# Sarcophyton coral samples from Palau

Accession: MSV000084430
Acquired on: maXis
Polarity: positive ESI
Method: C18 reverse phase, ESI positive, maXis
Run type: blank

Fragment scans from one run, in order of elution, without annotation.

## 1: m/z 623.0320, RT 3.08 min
mz,intensity
623.0317,100
540.0042,82
477.9856,32
558.0152,28
475.9886,17
455.9817,16
393.9633,16
413.9706,13
415.9660,11
331.9421,10
541.0065,9
351.9500,6
457.9783,6
289.9301,4
478.9841,4
373.9557,4
290.9131,4

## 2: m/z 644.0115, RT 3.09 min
mz,intensity
327.2199,100
644.0072,41
341.1985,32
325.2033,31
602.0150,15
326.2058,15
339.1835,14
328.2171,12
622.0209,9
342.2052,8
327.1804,6
327.1589,4
340.1906,4
343.2076,4
323.1882,4
325.8898,4
344.2342,4
331.1813,4
226.9427,4

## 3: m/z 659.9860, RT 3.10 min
mz,intensity
341.1986,100
343.2150,29
339.1772,16
342.2037,16
355.2135,16
602.0237,16
357.1912,12
359.2132,12
340.1882,11
622.0208,11
355.1848,11
345.2291,8
327.2188,8
357.2380,6
358.1918,6
344.2135,5
479.7893,5
356.1783,5
347.1783,5

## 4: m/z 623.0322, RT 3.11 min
mz,intensity
623.0318,100
540.0040,88
477.9852,35
558.0149,28
393.9623,18
475.9895,17
455.9820,15
413.9710,12
415.9665,11
541.0076,10
331.9427,9
351.9507,6
289.9294,6
457.9793,5
353.9454,5
290.9143,4
559.0178,4
373.9556,4
269.9221,4
478.9852,4

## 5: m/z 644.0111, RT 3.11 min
mz,intensity
327.2174,100
644.0114,55
325.2028,47
341.1949,32
328.2201,28
339.1835,21
326.2082,16
327.1810,15
323.1897,11
602.0222,11
622.0187,9
343.2099,8
329.2390,7
540.0069,6
325.1669,5
354.8908,5

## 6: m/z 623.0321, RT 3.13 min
mz,intensity
623.0319,100
540.0039,84
477.9850,29
558.0146,26
475.9889,17
393.9632,16
455.9820,15
413.9707,11
415.9659,11
331.9437,10
541.0056,9
351.9512,7
289.9305,6
457.9757,5
353.9475,4
395.9596,4
290.9141,4

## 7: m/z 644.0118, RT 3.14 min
mz,intensity
327.2182,100
644.0118,78
325.2012,66
602.0182,27
339.1828,25
328.2236,24
341.1961,20
326.2071,14
343.2069,11
342.1953,9
622.0359,8
340.1902,8
539.9998,7
304.8969,7
603.0314,7
582.0229,6
309.0982,5

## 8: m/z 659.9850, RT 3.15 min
mz,intensity
341.1989,100
343.2171,32
342.2022,28
355.2168,25
339.1849,22
357.1963,20
340.1896,17
325.2017,12
359.2072,11
355.1759,10
356.1732,10
622.0323,9
345.2287,8
602.0293,8
358.1935,7
344.2181,7
357.1559,6
327.2243,6
90.9445,6
510.8417,6
304.9672,6
472.8577,6

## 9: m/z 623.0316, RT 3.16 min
mz,intensity
623.0316,100
540.0037,85
477.9850,33
558.0146,25
475.9886,20
393.9631,19
455.9825,17
413.9701,13
415.9655,11
541.0078,9
331.9432,9
351.9499,7
457.9764,5
289.9301,5
373.9563,4
269.9228,4

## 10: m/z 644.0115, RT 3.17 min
mz,intensity
327.2170,100
325.2020,39
341.1986,31
644.0107,31
339.1829,21
602.0165,18
328.2177,10
343.2045,9
329.2266,8
340.1831,4
345.2017,4
438.7644,4
298.1090,4

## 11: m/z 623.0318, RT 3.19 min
mz,intensity
623.0323,100
540.0038,87
558.0148,32
477.9855,31
475.9895,22
393.9629,20
455.9833,16
413.9705,12
415.9663,12
331.9431,10
541.0073,10
351.9497,7
289.9298,6
457.9775,6
269.9229,4
333.9398,4
353.9461,4
478.9814,4

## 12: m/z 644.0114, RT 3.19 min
mz,intensity
327.2188,100
325.2032,72
644.0145,70
328.2213,34
602.0210,32
339.1847,19
341.1991,19
326.2080,16
343.2128,13
340.1893,13
622.0326,11
329.2235,10
337.1669,9
357.1999,8
158.9400,7
342.2033,7
253.0886,6
493.0737,6
494.9757,5
639.9754,5
325.1619,5
460.8481,5

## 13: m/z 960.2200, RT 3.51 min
mz,intensity
644.0115,100
341.1989,65
339.1844,65
340.1865,19
645.0123,17
357.1947,14
342.2000,13
343.2124,5
646.0212,4
344.2132,3

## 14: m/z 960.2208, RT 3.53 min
mz,intensity
339.1837,100
644.0103,96
341.1980,51
340.1865,16
357.1917,14
645.0146,13
342.2022,13
343.2148,12
325.2052,5
326.2066,4
345.2354,4
132.9578,4
646.0135,4
327.2200,4
337.1626,4
342.1304,4

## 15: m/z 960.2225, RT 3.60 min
mz,intensity
644.0108,100
341.1973,56
339.1823,45
340.1844,19
342.2016,17
645.0123,15
357.1949,13
325.2022,4
344.2240,4
358.1997,3
618.8446,3

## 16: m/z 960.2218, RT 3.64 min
mz,intensity
644.0109,100
339.1823,76
341.1973,70
340.1873,38
645.0177,21
342.2014,20
343.2145,15
357.1989,11
325.2017,8
337.1690,5
622.0281,5
517.2855,4
327.2165,4
355.1794,4
361.1816,4

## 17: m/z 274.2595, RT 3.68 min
mz,intensity
274.2600,100
256.2508,17
106.0557,10
257.2518,9
176.9170,8
84.9266,7
88.0438,7
158.9056,6
214.8955,6
145.0783,6
140.8889,5
102.0607,5
132.9008,4
194.9129,4
162.0452,4

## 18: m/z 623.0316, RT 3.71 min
mz,intensity
623.0318,100
540.0040,84
477.9856,33
558.0154,25
393.9632,18
475.9897,18
455.9827,18
415.9656,12
413.9697,11
541.0060,9
331.9435,9
351.9492,6
289.9301,6
457.9782,6
269.9234,4
478.9821,4

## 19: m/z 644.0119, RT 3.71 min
mz,intensity
327.2195,100
644.0112,68
325.2038,50
328.2215,28
341.1982,27
339.1781,22
343.2094,17
602.0222,12
326.2012,9
309.2090,8
345.2291,8
340.1867,7
327.1411,6
502.4928,6
280.2457,6
524.8151,5
133.0814,5
378.1376,5

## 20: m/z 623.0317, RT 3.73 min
mz,intensity
623.0319,100
540.0041,81
477.9840,32
558.0153,29
393.9629,20
475.9883,17
455.9821,16
413.9693,12
415.9665,12
331.9437,10
541.0063,10
351.9504,7
457.9780,6
289.9304,5
353.9473,4
269.9221,4
478.9854,4
291.9267,4
395.9599,4

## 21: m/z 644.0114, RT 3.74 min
mz,intensity
327.2212,100
325.2030,59
644.0106,59
341.2027,38
328.2235,23
602.0226,18
339.1865,15
326.2094,9
296.2466,8
340.1872,7
370.8405,6
342.2047,6
135.0917,5
502.5036,5
329.2093,5
517.9919,5
123.0549,5
542.0080,5

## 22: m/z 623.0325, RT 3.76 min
mz,intensity
623.0320,100
540.0038,88
477.9850,35
558.0147,29
475.9898,20
393.9625,20
455.9821,17
415.9673,13
413.9700,12
331.9430,10
541.0044,9
351.9495,8
289.9291,6
478.9853,5
457.9799,5
353.9458,4
559.0201,4
395.9602,4
269.9217,4
290.9144,4
291.9257,4
373.9548,4

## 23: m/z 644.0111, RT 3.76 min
mz,intensity
327.2198,100
644.0100,67
325.2038,55
341.1983,42
328.2207,18
339.1827,18
326.2042,14
602.0208,13
342.2000,7
296.2411,7
323.1889,6
327.1436,6
340.1832,6
374.9490,5
520.5062,5
603.0368,5

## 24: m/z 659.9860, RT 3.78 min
mz,intensity
341.1973,100
343.2144,28
345.2300,22
339.1841,16
342.1966,16
355.1813,14
340.1861,11
355.2118,11
357.1858,11
359.2191,9
344.2169,9
602.0264,8
327.2159,7
373.1700,6
587.8580,6
404.0922,5
346.9421,5

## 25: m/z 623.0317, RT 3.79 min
mz,intensity
623.0320,100
540.0032,80
477.9843,30
558.0137,26
475.9887,17
455.9818,15
393.9628,14
413.9717,11
415.9656,10
331.9425,9
541.0051,9
351.9504,6
457.9784,5

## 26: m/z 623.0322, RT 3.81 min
mz,intensity
623.0316,100
540.0040,85
477.9849,34
558.0159,27
475.9888,20
455.9816,19
393.9628,19
413.9701,12
415.9664,12
331.9432,11
541.0059,9
351.9510,6
457.9772,6
289.9299,5
291.9255,5
353.9463,4
269.9232,4
478.9832,4
329.9480,4
559.0206,4
290.9138,4

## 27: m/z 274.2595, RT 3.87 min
mz,intensity
274.2600,100
256.2487,16
106.0567,14
84.9258,11
102.0597,10
158.9025,8
230.2289,7
88.0423,7
145.0749,5
212.2182,4
140.8937,4
254.2303,4
100.0423,4
234.9339,4
133.0731,3
107.0586,3
156.8642,3
85.0642,3
121.0753,3
176.9157,3
194.9195,3
130.8872,3

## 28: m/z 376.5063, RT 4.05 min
mz,intensity
302.1734,100
339.1861,97
293.1723,55
130.9754,53
374.1888,45
292.1851,42
294.1882,36
224.9260,34
148.9855,30
209.1131,28
226.1550,28
134.9711,28
215.1225,24
200.1276,24
288.8729,23
171.0949,23
253.1708,23
107.0551,22
203.0832,22
303.1769,22
173.0759,21
197.1115,21

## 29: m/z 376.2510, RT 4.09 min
mz,intensity
376.2509,100
302.1735,18
292.1891,11
293.1765,10
209.1076,6
275.1621,4
339.1822,3
218.1105,3
303.1778,2
358.2428,2
294.1748,2
130.9760,1
343.2156,1
166.9991,1
191.1002,1
208.1229,1
126.0277,1
148.9846,1
374.2411,1
185.1083,1
299.1896,1
274.1767,1

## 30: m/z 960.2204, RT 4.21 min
mz,intensity
644.0111,100
339.1854,65
341.1976,64
357.1942,16
340.1872,16
645.0120,15
342.2042,14
343.2178,9
622.0240,7
337.1660,6
345.2282,5
325.1994,4
636.2333,4
